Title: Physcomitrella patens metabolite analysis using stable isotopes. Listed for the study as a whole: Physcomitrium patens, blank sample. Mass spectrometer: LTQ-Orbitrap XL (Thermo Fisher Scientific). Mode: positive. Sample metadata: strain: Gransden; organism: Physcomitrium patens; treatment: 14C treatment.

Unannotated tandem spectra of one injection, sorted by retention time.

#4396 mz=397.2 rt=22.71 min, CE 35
Product m/z | 378.8 | 233.0 | 377.6 | 251.1 | 387.5 | 361.1 | 250.2 | 231.9 | 388.3 | 351.3 | 376.5 | 129.1 | 375.2 | 333.3 | 390.5 | 313.2 | 249.1 | 335.7
Abundance | 100 | 12 | 12 | 12 | 7 | 5 | 5 | 5 | 5 | 4 | 4 | 3 | 3 | 2 | 2 | 2 | 2 | 2

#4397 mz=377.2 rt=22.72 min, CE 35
Product m/z | 318.2 | 317.3 | 359.0 | 231.1 | 175.0 | 249.0 | 221.0 | 157.1 | 367.9 | 222.1 | 158.1 | 129.0 | 176.2 | 204.3 | 248.3 | 230.3 | 300.3 | 127.1
Abundance | 100 | 71 | 53 | 24 | 23 | 18 | 18 | 15 | 14 | 13 | 13 | 12 | 10 | 9 | 8 | 7 | 7 | 6

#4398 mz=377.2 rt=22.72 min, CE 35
Product m/z | 360.2 | 232.1 | 249.9 | 318.2 | 319.2 | 271.2 | 129.1 | 231.1 | 341.9 | 359.4 | 369.2 | 249.2 | 243.2 | 175.1 | 248.4 | 130.1 | 291.1 | 128.0
Abundance | 100 | 91 | 70 | 70 | 66 | 59 | 44 | 27 | 25 | 24 | 19 | 18 | 17 | 14 | 13 | 10 | 9 | 9

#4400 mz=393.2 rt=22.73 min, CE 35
Product m/z | 376.8 | 248.9 | 231.0 | 376.0 | 129.1 | 375.4 | 359.0 | 230.4 | 127.1 | 147.1 | 145.1 | 333.1 | 341.0
Abundance | 100 | 22 | 18 | 9 | 4 | 4 | 4 | 3 | 2 | 2 | 1 | 1 | 1

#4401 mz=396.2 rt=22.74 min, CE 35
Product m/z | 377.8 | 377.0 | 250.0 | 232.0 | 249.2 | 231.2 | 129.1 | 359.7 | 147.1 | 342.0 | 127.1 | 387.3 | 128.1
Abundance | 100 | 24 | 23 | 17 | 7 | 5 | 4 | 3 | 3 | 2 | 1 | 1 | 1

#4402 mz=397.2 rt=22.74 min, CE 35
Product m/z | 378.3 | 379.0 | 233.1 | 387.6 | 250.8 | 249.8 | 360.8 | 388.3 | 232.1 | 373.7 | 353.4 | 129.0 | 351.4 | 335.0 | 147.0 | 350.4 | 313.3 | 148.1
Abundance | 100 | 94 | 27 | 25 | 25 | 14 | 10 | 10 | 8 | 7 | 6 | 6 | 4 | 4 | 4 | 4 | 3 | 3

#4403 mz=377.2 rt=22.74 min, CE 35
Product m/z | 318.3 | 359.1 | 317.2 | 230.9 | 175.1 | 129.0 | 249.1 | 248.3 | 176.2 | 221.1 | 158.2 | 157.0 | 368.0 | 127.1 | 340.7 | 355.4 | 331.4 | 130.1
Abundance | 100 | 56 | 36 | 35 | 22 | 15 | 14 | 13 | 12 | 12 | 12 | 9 | 9 | 9 | 8 | 7 | 7 | 7

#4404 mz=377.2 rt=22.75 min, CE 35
Product m/z | 360.1 | 318.2 | 232.2 | 319.2 | 249.8 | 271.2 | 129.1 | 231.6 | 369.4 | 317.1 | 176.2 | 359.3 | 175.1 | 243.1 | 341.7 | 342.4 | 128.2 | 222.1
Abundance | 100 | 96 | 96 | 89 | 70 | 45 | 43 | 29 | 24 | 20 | 19 | 19 | 19 | 16 | 16 | 15 | 13 | 12

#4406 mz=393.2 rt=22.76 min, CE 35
Product m/z | 376.8 | 249.0 | 231.0 | 375.8 | 359.0 | 129.1 | 248.3 | 147.2 | 127.0 | 358.1 | 145.0 | 341.1 | 386.5
Abundance | 100 | 21 | 20 | 10 | 4 | 4 | 3 | 3 | 2 | 2 | 2 | 1 | 1

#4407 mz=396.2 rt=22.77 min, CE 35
Product m/z | 377.7 | 249.8 | 232.0 | 376.5 | 129.1 | 386.9 | 230.9 | 147.0 | 359.5 | 360.2 | 341.8 | 334.2 | 127.1
Abundance | 100 | 26 | 17 | 4 | 4 | 4 | 2 | 2 | 2 | 2 | 2 | 2 | 1

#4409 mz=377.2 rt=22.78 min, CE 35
Product m/z | 358.9 | 318.2 | 230.9 | 317.1 | 249.0 | 129.0 | 175.2 | 248.4 | 221.1 | 340.8 | 127.0 | 368.1 | 176.2 | 158.0 | 300.2 | 157.1 | 203.2 | 331.2
Abundance | 100 | 86 | 75 | 57 | 31 | 22 | 18 | 18 | 15 | 15 | 15 | 13 | 12 | 8 | 8 | 8 | 8 | 8

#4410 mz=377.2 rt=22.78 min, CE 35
Product m/z | 318.2 | 319.2 | 360.1 | 271.2 | 317.3 | 368.8 | 232.1 | 175.0 | 176.2 | 359.3 | 250.0 | 369.7 | 157.1 | 222.1 | 243.3 | 204.1 | 342.2 | 247.2
Abundance | 100 | 83 | 49 | 37 | 30 | 27 | 21 | 21 | 16 | 14 | 11 | 11 | 10 | 10 | 9 | 9 | 8 | 7

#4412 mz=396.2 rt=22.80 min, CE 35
Product m/z | 376.8 | 377.8 | 248.9 | 231.0 | 250.0 | 232.0 | 375.9 | 146.9 | 129.1 | 359.1 | 360.0 | 333.1 | 341.0 | 358.4 | 127.1 | 386.9 | 385.8 | 342.1
Abundance | 100 | 41 | 34 | 20 | 16 | 9 | 9 | 8 | 7 | 4 | 4 | 3 | 3 | 3 | 3 | 2 | 2 | 2

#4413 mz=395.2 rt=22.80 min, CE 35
Product m/z | 376.9 | 248.9 | 376.1 | 230.9 | 386.1 | 358.8 | 146.9 | 333.0 | 372.3 | 129.1 | 341.2 | 381.2 | 127.1 | 321.6 | 378.1 | 247.4 | 346.3 | 145.2
Abundance | 100 | 47 | 31 | 26 | 17 | 13 | 8 | 7 | 6 | 6 | 5 | 3 | 3 | 3 | 2 | 2 | 2 | 2

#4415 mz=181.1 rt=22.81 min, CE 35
Product m/z | 163.1 | 125.1
Abundance | 100 | 3

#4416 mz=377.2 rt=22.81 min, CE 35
Product m/z | 231.0 | 359.1 | 318.2 | 248.8 | 317.3 | 129.1 | 341.0 | 127.0 | 358.4 | 175.1 | 221.2 | 315.1 | 368.0 | 203.0 | 222.1 | 331.2 | 176.1 | 233.1
Abundance | 100 | 99 | 80 | 59 | 55 | 24 | 23 | 23 | 19 | 14 | 11 | 11 | 10 | 10 | 10 | 10 | 9 | 7

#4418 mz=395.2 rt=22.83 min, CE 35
Product m/z | 376.8 | 249.1 | 231.1 | 376.1 | 359.0 | 129.1 | 248.4 | 145.0 | 333.0 | 147.1 | 341.1 | 230.5 | 127.1 | 386.0 | 358.1 | 384.9 | 146.2 | 386.9
Abundance | 100 | 42 | 22 | 21 | 9 | 8 | 7 | 7 | 7 | 6 | 5 | 4 | 4 | 3 | 3 | 2 | 2 | 1

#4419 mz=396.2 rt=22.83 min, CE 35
Product m/z | 377.9 | 377.1 | 250.0 | 232.0 | 249.1 | 359.7 | 129.0 | 334.2 | 387.2 | 342.1 | 231.0 | 386.4 | 147.0 | 372.6 | 248.2 | 127.0 | 341.4 | 360.3
Abundance | 100 | 64 | 48 | 25 | 17 | 13 | 9 | 8 | 7 | 7 | 7 | 7 | 6 | 5 | 4 | 4 | 3 | 3

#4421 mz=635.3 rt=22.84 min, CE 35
Product m/z | 617.2 | 607.2 | 398.2 | 468.3 | 589.4
Abundance | 100 | 5 | 5 | 5 | 1

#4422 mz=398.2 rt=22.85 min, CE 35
Product m/z | 379.8 | 252.1 | 251.5 | 379.0 | 234.0 | 233.3 | 362.1 | 388.6 | 389.4 | 344.0 | 250.4 | 147.1 | 129.1 | 336.1 | 361.4 | 352.2 | 314.3 | 335.2
Abundance | 100 | 25 | 19 | 16 | 16 | 9 | 8 | 8 | 6 | 6 | 5 | 5 | 5 | 4 | 3 | 3 | 3 | 3

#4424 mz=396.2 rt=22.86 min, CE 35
Product m/z | 376.8 | 378.0 | 248.9 | 250.0 | 230.9 | 231.9 | 359.0 | 129.1 | 376.0 | 359.9 | 333.1 | 147.2 | 145.0 | 340.9 | 146.5 | 341.9 | 127.1 | 334.1
Abundance | 100 | 57 | 48 | 30 | 22 | 15 | 10 | 9 | 8 | 7 | 6 | 6 | 6 | 5 | 4 | 4 | 4 | 3

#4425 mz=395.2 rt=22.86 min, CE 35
Product m/z | 376.9 | 248.9 | 376.3 | 231.1 | 359.0 | 129.0 | 341.0 | 333.2 | 145.0 | 147.1 | 127.0 | 230.4 | 386.0 | 375.7 | 146.3 | 358.1 | 213.0 | 374.8
Abundance | 100 | 61 | 30 | 27 | 12 | 9 | 8 | 7 | 7 | 6 | 6 | 4 | 3 | 2 | 2 | 2 | 1 | 1

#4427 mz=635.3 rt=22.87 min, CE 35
Product m/z | 617.2 | 607.3 | 398.2 | 468.3 | 606.6
Abundance | 100 | 5 | 4 | 3 | 1

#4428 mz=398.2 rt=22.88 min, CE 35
Product m/z | 379.9 | 252.0 | 234.1 | 379.0 | 251.0 | 388.5 | 233.2 | 362.1 | 129.2 | 389.3 | 147.0 | 314.3 | 344.3 | 250.2 | 144.9 | 313.3 | 361.4 | 336.2
Abundance | 100 | 29 | 17 | 16 | 13 | 8 | 8 | 8 | 6 | 5 | 5 | 5 | 4 | 4 | 4 | 4 | 4 | 3

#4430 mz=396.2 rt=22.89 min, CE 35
Product m/z | 376.9 | 248.9 | 377.9 | 250.0 | 230.9 | 145.0 | 376.1 | 232.0 | 359.0 | 129.1 | 127.1 | 147.0 | 341.0 | 333.0 | 360.0 | 146.1 | 341.9 | 334.1
Abundance | 100 | 46 | 41 | 23 | 19 | 18 | 14 | 12 | 11 | 8 | 7 | 6 | 5 | 5 | 5 | 4 | 3 | 3

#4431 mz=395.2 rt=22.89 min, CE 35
Product m/z | 376.9 | 376.0 | 248.8 | 145.0 | 230.9 | 127.0 | 359.0 | 385.5 | 147.1 | 146.0 | 357.9 | 386.2 | 341.2 | 333.2 | 232.2 | 371.9 | 129.0 | 250.1
Abundance | 100 | 36 | 26 | 25 | 17 | 11 | 10 | 5 | 5 | 5 | 5 | 4 | 4 | 3 | 3 | 2 | 2 | 2

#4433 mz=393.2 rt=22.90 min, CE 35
Product m/z | 374.9 | 145.0 | 357.0 | 127.1 | 249.0 | 384.2 | 231.1 | 339.1 | 213.0 | 331.0 | 364.2 | 253.2 | 186.9 | 271.1
Abundance | 100 | 72 | 20 | 17 | 5 | 3 | 3 | 3 | 3 | 3 | 1 | 1 | 1 | 1

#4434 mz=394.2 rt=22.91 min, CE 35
Product m/z | 376.0 | 145.0 | 375.1 | 127.1 | 358.1 | 357.1 | 384.6 | 146.1 | 374.3 | 250.0 | 332.2 | 340.2 | 128.1 | 231.1 | 378.9 | 232.1 | 248.4 | 331.2
Abundance | 100 | 79 | 53 | 19 | 17 | 11 | 11 | 6 | 6 | 4 | 3 | 3 | 3 | 3 | 3 | 3 | 2 | 2

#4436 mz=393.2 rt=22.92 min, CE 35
Product m/z | 375.0 | 144.9 | 127.0 | 357.1 | 374.3 | 249.0 | 231.1 | 213.1 | 339.2 | 356.4 | 331.2 | 187.1 | 383.8 | 149.0 | 145.5 | 253.2 | 384.5
Abundance | 100 | 93 | 24 | 23 | 12 | 7 | 4 | 4 | 4 | 3 | 3 | 2 | 2 | 1 | 1 | 1 | 1

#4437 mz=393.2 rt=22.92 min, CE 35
Product m/z | 376.1 | 145.0 | 375.0 | 127.0 | 357.9 | 384.8 | 357.1 | 146.0 | 331.4 | 214.1 | 249.2 | 230.6 | 128.1 | 232.0 | 250.0 | 334.4 | 332.2 | 245.9
Abundance | 100 | 90 | 77 | 25 | 19 | 13 | 11 | 6 | 3 | 3 | 3 | 3 | 3 | 2 | 2 | 2 | 2 | 2

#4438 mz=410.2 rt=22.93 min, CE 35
Product m/z | 392.8 | 375.1 | 356.9 | 145.0
Abundance | 100 | 3 | 2 | 1

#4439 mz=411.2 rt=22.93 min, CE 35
Product m/z | 393.9 | 393.2 | 392.5 | 376.1 | 145.0 | 358.1 | 375.5
Abundance | 100 | 18 | 7 | 4 | 2 | 2 | 1

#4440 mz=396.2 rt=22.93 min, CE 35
Product m/z | 378.0 | 144.9 | 377.2 | 360.1 | 250.0 | 386.5 | 127.1 | 231.5 | 146.0 | 387.2 | 359.2 | 147.0 | 334.2 | 379.1 | 249.1 | 342.0 | 376.2 | 318.5
Abundance | 100 | 33 | 24 | 13 | 12 | 11 | 9 | 8 | 8 | 6 | 5 | 4 | 4 | 4 | 4 | 4 | 3 | 3

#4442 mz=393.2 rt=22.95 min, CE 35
Product m/z | 375.0 | 145.0 | 356.9 | 127.0 | 248.9 | 339.2 | 331.1 | 213.0 | 231.2 | 187.0 | 253.2 | 376.0
Abundance | 100 | 72 | 24 | 21 | 5 | 4 | 4 | 3 | 3 | 2 | 1 | 1

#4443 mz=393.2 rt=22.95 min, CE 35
Product m/z | 376.0 | 145.0 | 375.1 | 127.0 | 358.1 | 357.2 | 385.0 | 146.0 | 374.4 | 250.1 | 232.1 | 332.1 | 249.1 | 128.1 | 214.2 | 231.2 | 272.3 | 340.1
Abundance | 100 | 87 | 62 | 26 | 17 | 11 | 7 | 7 | 5 | 4 | 4 | 3 | 3 | 3 | 2 | 2 | 2 | 2

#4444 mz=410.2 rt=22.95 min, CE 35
Product m/z | 392.9 | 392.3 | 375.1 | 356.9 | 145.1
Abundance | 100 | 33 | 4 | 2 | 1

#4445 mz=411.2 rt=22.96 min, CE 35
Product m/z | 394.0 | 393.3 | 376.2 | 357.9 | 144.9 | 375.6
Abundance | 100 | 23 | 3 | 1 | 1 | 1

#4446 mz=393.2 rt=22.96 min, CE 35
Product m/z | 377.0 | 145.0 | 376.0 | 127.0 | 359.2 | 146.0 | 358.3 | 385.6 | 375.4 | 249.0 | 333.0 | 233.0 | 215.2 | 231.1 | 128.0 | 331.9 | 349.7 | 250.9
Abundance | 100 | 59 | 49 | 19 | 12 | 11 | 9 | 6 | 5 | 4 | 3 | 3 | 3 | 3 | 3 | 3 | 2 | 2

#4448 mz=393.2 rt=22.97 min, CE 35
Product m/z | 374.9 | 144.9 | 357.0 | 127.0 | 249.1 | 231.1 | 331.0 | 213.2 | 187.1 | 339.3 | 253.0 | 376.0 | 384.3 | 313.3 | 383.3
Abundance | 100 | 80 | 22 | 22 | 6 | 4 | 3 | 3 | 2 | 2 | 1 | 1 | 1 | 1 | 1

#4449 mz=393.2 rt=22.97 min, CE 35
Product m/z | 376.1 | 145.0 | 375.1 | 127.0 | 358.2 | 357.0 | 146.1 | 374.4 | 384.8 | 249.0 | 250.1 | 332.1 | 232.1 | 214.2 | 331.2 | 314.2 | 370.6 | 348.2
Abundance | 100 | 78 | 67 | 19 | 18 | 9 | 7 | 7 | 6 | 4 | 4 | 3 | 3 | 2 | 2 | 1 | 1 | 1

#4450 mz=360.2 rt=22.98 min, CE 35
Product m/z | 273.2 | 188.2 | 159.2 | 231.1 | 205.0 | 187.1 | 255.1 | 185.2 | 301.2 | 132.2 | 130.1 | 256.2 | 146.1 | 118.1 | 114.0 | 314.3 | 283.2 | 170.0
Abundance | 100 | 68 | 52 | 47 | 39 | 29 | 26 | 20 | 17 | 16 | 12 | 7 | 6 | 4 | 4 | 3 | 3 | 3

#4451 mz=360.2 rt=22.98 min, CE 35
Product m/z | 274.2 | 188.1 | 273.2 | 159.0 | 189.1 | 231.1 | 205.0 | 232.1 | 256.2 | 160.1 | 132.2 | 206.1 | 187.1 | 185.0 | 302.2 | 186.1 | 255.2 | 130.1
Abundance | 100 | 88 | 55 | 50 | 48 | 39 | 36 | 32 | 31 | 28 | 22 | 21 | 20 | 18 | 16 | 14 | 13 | 12

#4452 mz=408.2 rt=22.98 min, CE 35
Product m/z | 392.9 | 392.2 | 375.0 | 145.0 | 357.2
Abundance | 100 | 13 | 4 | 2 | 2

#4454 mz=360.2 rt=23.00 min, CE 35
Product m/z | 273.2 | 188.1 | 159.1 | 231.2 | 274.3 | 205.1 | 187.2 | 255.2 | 256.2 | 185.1 | 189.2 | 132.1 | 301.2 | 160.2 | 130.1 | 206.1 | 232.2 | 186.2
Abundance | 100 | 83 | 64 | 51 | 40 | 36 | 31 | 22 | 21 | 21 | 21 | 20 | 14 | 13 | 13 | 13 | 11 | 9

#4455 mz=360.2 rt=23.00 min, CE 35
Product m/z | 274.2 | 188.1 | 189.2 | 159.1 | 232.1 | 273.1 | 231.1 | 205.0 | 206.1 | 160.2 | 256.1 | 187.1 | 302.2 | 185.1 | 255.2 | 132.2 | 186.0 | 257.2
Abundance | 100 | 63 | 47 | 36 | 35 | 33 | 31 | 28 | 24 | 24 | 22 | 18 | 15 | 15 | 13 | 12 | 11 | 11

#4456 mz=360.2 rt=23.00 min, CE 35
Product m/z | 275.3 | 189.2 | 274.3 | 188.1 | 232.1 | 160.1 | 190.2 | 257.1 | 159.1 | 206.1 | 233.2 | 187.1 | 161.2 | 231.1 | 303.3 | 205.1 | 207.2 | 132.2
Abundance | 100 | 87 | 71 | 62 | 51 | 45 | 40 | 36 | 35 | 34 | 33 | 26 | 22 | 22 | 21 | 21 | 20 | 18

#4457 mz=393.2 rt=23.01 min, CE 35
Product m/z | 374.9 | 145.1 | 357.0 | 127.0 | 144.5 | 248.9 | 331.0 | 231.2 | 339.2 | 230.6 | 213.1 | 383.4 | 384.3 | 187.1 | 253.1 | 313.1 | 271.2
Abundance | 100 | 60 | 19 | 17 | 5 | 4 | 3 | 2 | 2 | 2 | 2 | 2 | 2 | 1 | 1 | 1 | 1

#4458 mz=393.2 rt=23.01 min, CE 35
Product m/z | 376.1 | 145.0 | 375.1 | 127.0 | 358.1 | 357.1 | 146.1 | 250.0 | 384.4 | 216.2 | 231.1 | 385.2 | 214.2 | 272.1 | 248.9 | 331.3 | 230.3 | 128.1
Abundance | 100 | 91 | 75 | 19 | 17 | 8 | 6 | 6 | 6 | 4 | 4 | 3 | 3 | 3 | 3 | 3 | 2 | 2

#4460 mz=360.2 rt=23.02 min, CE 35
Product m/z | 273.1 | 188.1 | 159.1 | 231.1 | 274.3 | 205.1 | 255.2 | 187.1 | 185.1 | 189.2 | 256.2 | 130.1 | 232.2 | 132.1 | 301.1 | 160.0 | 206.1 | 146.1
Abundance | 100 | 86 | 62 | 59 | 49 | 44 | 27 | 25 | 25 | 23 | 22 | 18 | 18 | 17 | 16 | 12 | 11 | 9

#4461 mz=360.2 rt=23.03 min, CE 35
Product m/z | 274.2 | 188.1 | 189.1 | 273.2 | 159.2 | 232.1 | 231.1 | 205.1 | 256.2 | 206.2 | 160.1 | 187.1 | 302.2 | 185.1 | 132.1 | 186.1 | 255.1 | 257.2
Abundance | 100 | 81 | 56 | 50 | 42 | 39 | 39 | 34 | 33 | 31 | 27 | 23 | 18 | 17 | 16 | 15 | 13 | 13

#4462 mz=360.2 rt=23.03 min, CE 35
Product m/z | 274.2 | 275.2 | 189.1 | 188.2 | 160.1 | 232.1 | 257.1 | 206.1 | 159.1 | 190.2 | 233.1 | 205.2 | 187.1 | 186.1 | 132.1 | 161.1 | 273.2 | 303.3
Abundance | 100 | 95 | 71 | 65 | 56 | 47 | 38 | 34 | 34 | 34 | 31 | 28 | 27 | 27 | 23 | 23 | 22 | 20

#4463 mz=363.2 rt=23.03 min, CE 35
Product m/z | 276.2 | 275.2 | 190.1 | 189.1 | 188.1 | 233.1 | 161.1 | 258.2 | 191.1 | 160.1 | 274.3 | 232.2 | 257.2 | 207.1 | 206.1 | 187.1 | 234.1 | 186.1
Abundance | 100 | 72 | 69 | 67 | 44 | 41 | 38 | 33 | 32 | 31 | 29 | 26 | 26 | 26 | 26 | 25 | 20 | 18

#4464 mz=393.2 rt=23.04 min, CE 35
Product m/z | 375.1 | 144.9 | 357.0 | 374.4 | 127.1 | 249.0 | 331.2 | 231.1 | 271.2 | 384.3 | 272.2 | 339.2 | 213.0 | 229.3 | 187.0 | 174.2 | 215.1 | 230.3
Abundance | 100 | 80 | 24 | 23 | 20 | 6 | 4 | 4 | 4 | 4 | 3 | 3 | 3 | 2 | 2 | 2 | 2 | 2

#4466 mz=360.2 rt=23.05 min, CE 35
Product m/z | 273.1 | 188.0 | 159.1 | 205.1 | 231.1 | 274.2 | 187.1 | 255.1 | 189.1 | 185.1 | 256.3 | 132.2 | 160.2 | 232.1 | 130.1 | 301.2 | 206.3 | 186.2
Abundance | 100 | 99 | 58 | 49 | 40 | 40 | 32 | 30 | 25 | 25 | 22 | 21 | 14 | 13 | 12 | 11 | 10 | 9

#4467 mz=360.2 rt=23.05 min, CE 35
Product m/z | 274.2 | 188.1 | 189.1 | 159.0 | 273.2 | 160.1 | 256.2 | 231.1 | 232.1 | 206.2 | 205.1 | 187.2 | 185.1 | 132.1 | 186.1 | 302.3 | 301.7 | 257.3
Abundance | 100 | 65 | 45 | 35 | 35 | 33 | 32 | 30 | 28 | 28 | 24 | 21 | 18 | 17 | 13 | 13 | 12 | 11

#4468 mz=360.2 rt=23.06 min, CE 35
Product m/z | 274.2 | 275.2 | 189.2 | 188.1 | 160.1 | 232.1 | 206.1 | 159.1 | 257.2 | 231.1 | 190.1 | 273.3 | 233.2 | 205.2 | 256.2 | 187.1 | 186.2 | 161.1
Abundance | 100 | 94 | 91 | 70 | 49 | 48 | 37 | 36 | 33 | 30 | 28 | 28 | 26 | 24 | 24 | 23 | 22 | 19

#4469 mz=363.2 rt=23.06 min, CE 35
Product m/z | 276.2 | 275.3 | 190.1 | 189.1 | 233.2 | 188.2 | 160.1 | 191.1 | 161.1 | 258.2 | 207.2 | 234.1 | 257.2 | 133.2 | 232.2 | 159.1 | 304.1 | 206.2
Abundance | 100 | 81 | 62 | 62 | 38 | 36 | 35 | 33 | 32 | 29 | 29 | 26 | 25 | 21 | 21 | 18 | 18 | 18

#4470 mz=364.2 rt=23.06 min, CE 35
Product m/z | 276.2 | 277.3 | 190.1 | 189.2 | 191.1 | 188.1 | 275.2 | 233.2 | 160.2 | 234.1 | 258.2 | 161.1 | 259.2 | 162.1 | 207.1 | 208.1 | 187.1 | 192.1
Abundance | 100 | 68 | 60 | 53 | 47 | 37 | 34 | 33 | 31 | 31 | 29 | 29 | 28 | 27 | 26 | 21 | 21 | 20

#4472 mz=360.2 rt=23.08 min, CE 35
Product m/z | 188.1 | 273.2 | 159.1 | 231.1 | 274.2 | 205.1 | 187.1 | 255.2 | 189.2 | 256.2 | 132.2 | 185.1 | 160.1 | 301.2 | 232.2 | 130.0 | 206.2 | 146.0
Abundance | 100 | 98 | 65 | 58 | 49 | 42 | 26 | 25 | 24 | 23 | 22 | 20 | 14 | 14 | 13 | 11 | 10 | 9

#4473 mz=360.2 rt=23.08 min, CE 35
Product m/z | 274.2 | 188.1 | 189.2 | 159.1 | 273.1 | 232.1 | 205.1 | 231.2 | 160.1 | 206.1 | 256.2 | 187.2 | 302.2 | 185.1 | 132.1 | 186.1 | 257.2 | 130.1
Abundance | 100 | 62 | 44 | 34 | 33 | 30 | 26 | 26 | 25 | 24 | 23 | 17 | 13 | 13 | 12 | 11 | 11 | 11

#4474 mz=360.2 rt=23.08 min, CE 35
Product m/z | 274.2 | 275.3 | 189.2 | 188.1 | 160.1 | 232.1 | 206.1 | 257.2 | 159.1 | 233.1 | 190.2 | 231.1 | 205.0 | 256.3 | 187.1 | 273.2 | 186.1 | 207.0
Abundance | 100 | 95 | 85 | 71 | 50 | 41 | 36 | 35 | 35 | 32 | 30 | 26 | 24 | 23 | 22 | 22 | 22 | 21

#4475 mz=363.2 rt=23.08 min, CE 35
Product m/z | 276.2 | 275.2 | 190.1 | 189.1 | 160.1 | 161.1 | 188.1 | 233.2 | 258.2 | 232.2 | 207.1 | 191.2 | 304.3 | 234.2 | 206.1 | 187.1 | 257.2 | 274.2
Abundance | 100 | 63 | 61 | 58 | 40 | 40 | 39 | 36 | 35 | 31 | 28 | 26 | 23 | 21 | 20 | 19 | 18 | 17

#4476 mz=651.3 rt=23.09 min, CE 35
Product m/z | 633.2 | 605.2 | 414.3 | 514.2
Abundance | 100 | 9 | 2 | 1

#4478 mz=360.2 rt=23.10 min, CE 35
Product m/z | 188.1 | 273.2 | 159.1 | 231.1 | 274.2 | 205.2 | 187.1 | 255.1 | 185.0 | 189.2 | 132.1 | 232.2 | 301.2 | 256.1 | 160.2 | 130.0 | 206.1 | 118.3
Abundance | 100 | 94 | 70 | 62 | 49 | 38 | 31 | 28 | 22 | 21 | 20 | 18 | 17 | 17 | 17 | 12 | 11 | 9

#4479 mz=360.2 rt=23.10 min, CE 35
Product m/z | 274.2 | 188.1 | 273.3 | 189.1 | 159.1 | 232.1 | 231.1 | 160.1 | 205.0 | 256.1 | 187.2 | 206.2 | 132.0 | 302.3 | 185.0 | 186.1 | 133.2 | 255.2
Abundance | 100 | 77 | 62 | 51 | 42 | 38 | 36 | 34 | 34 | 33 | 26 | 23 | 20 | 17 | 17 | 16 | 14 | 13

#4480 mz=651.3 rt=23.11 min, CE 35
Product m/z | 633.2 | 605.4 | 414.3 | 498.2
Abundance | 100 | 9 | 2 | 1

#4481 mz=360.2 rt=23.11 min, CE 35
Product m/z | 275.3 | 274.2 | 189.1 | 188.1 | 160.1 | 232.2 | 190.1 | 206.1 | 159.1 | 233.2 | 187.1 | 257.2 | 205.0 | 273.2 | 256.3 | 303.3 | 207.2 | 161.1
Abundance | 100 | 91 | 89 | 60 | 47 | 47 | 46 | 37 | 34 | 34 | 33 | 29 | 26 | 25 | 25 | 22 | 22 | 20

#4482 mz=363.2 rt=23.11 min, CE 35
Product m/z | 276.1 | 275.2 | 189.1 | 190.1 | 160.1 | 188.1 | 258.2 | 233.1 | 274.4 | 161.0 | 232.2 | 191.2 | 206.1 | 207.2 | 234.2 | 187.1 | 159.2 | 257.2
Abundance | 100 | 75 | 58 | 56 | 37 | 35 | 35 | 35 | 32 | 30 | 28 | 26 | 25 | 22 | 22 | 22 | 17 | 17

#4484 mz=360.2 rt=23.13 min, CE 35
Product m/z | 273.1 | 188.1 | 159.1 | 231.1 | 274.3 | 205.1 | 187.2 | 185.0 | 255.2 | 189.2 | 132.2 | 130.0 | 160.2 | 232.2 | 256.1 | 301.2 | 186.1 | 206.2
Abundance | 100 | 75 | 67 | 59 | 46 | 41 | 33 | 27 | 25 | 23 | 20 | 18 | 18 | 18 | 16 | 13 | 8 | 8

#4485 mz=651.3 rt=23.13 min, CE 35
Product m/z | 633.2 | 605.4 | 498.1 | 414.2 | 615.2 | 514.1
Abundance | 100 | 9 | 3 | 2 | 2 | 1

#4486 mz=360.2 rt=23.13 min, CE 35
Product m/z | 274.2 | 188.1 | 189.2 | 273.2 | 159.1 | 231.1 | 160.1 | 205.1 | 256.2 | 206.1 | 232.1 | 187.1 | 132.1 | 302.2 | 255.1 | 185.1 | 186.1 | 257.3
Abundance | 100 | 76 | 50 | 49 | 39 | 35 | 35 | 34 | 34 | 31 | 30 | 21 | 18 | 15 | 14 | 14 | 13 | 11

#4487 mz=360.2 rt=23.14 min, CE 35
Product m/z | 275.2 | 274.2 | 189.1 | 188.1 | 232.2 | 160.2 | 206.1 | 257.2 | 159.2 | 190.1 | 205.1 | 231.1 | 187.1 | 256.2 | 233.2 | 132.2 | 161.0 | 207.1
Abundance | 100 | 77 | 70 | 62 | 53 | 36 | 35 | 34 | 33 | 29 | 25 | 25 | 23 | 22 | 20 | 19 | 19 | 19

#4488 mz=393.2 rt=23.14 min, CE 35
Product m/z | 145.0 | 375.1 | 357.0 | 127.0 | 374.5 | 339.0 | 249.0 | 271.2 | 231.2 | 186.9 | 215.1 | 272.2 | 384.2 | 315.2 | 331.2 | 230.4 | 213.1 | 347.2
Abundance | 100 | 72 | 47 | 27 | 20 | 8 | 4 | 4 | 3 | 3 | 2 | 2 | 1 | 1 | 1 | 1 | 1 | 1

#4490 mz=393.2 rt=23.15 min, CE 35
Product m/z | 145.0 | 375.0 | 357.0 | 127.1 | 374.3 | 339.1 | 231.1 | 356.4 | 187.1 | 248.9 | 271.2 | 383.4 | 149.1 | 213.2
Abundance | 100 | 66 | 39 | 26 | 12 | 7 | 5 | 4 | 4 | 3 | 1 | 1 | 1 | 1
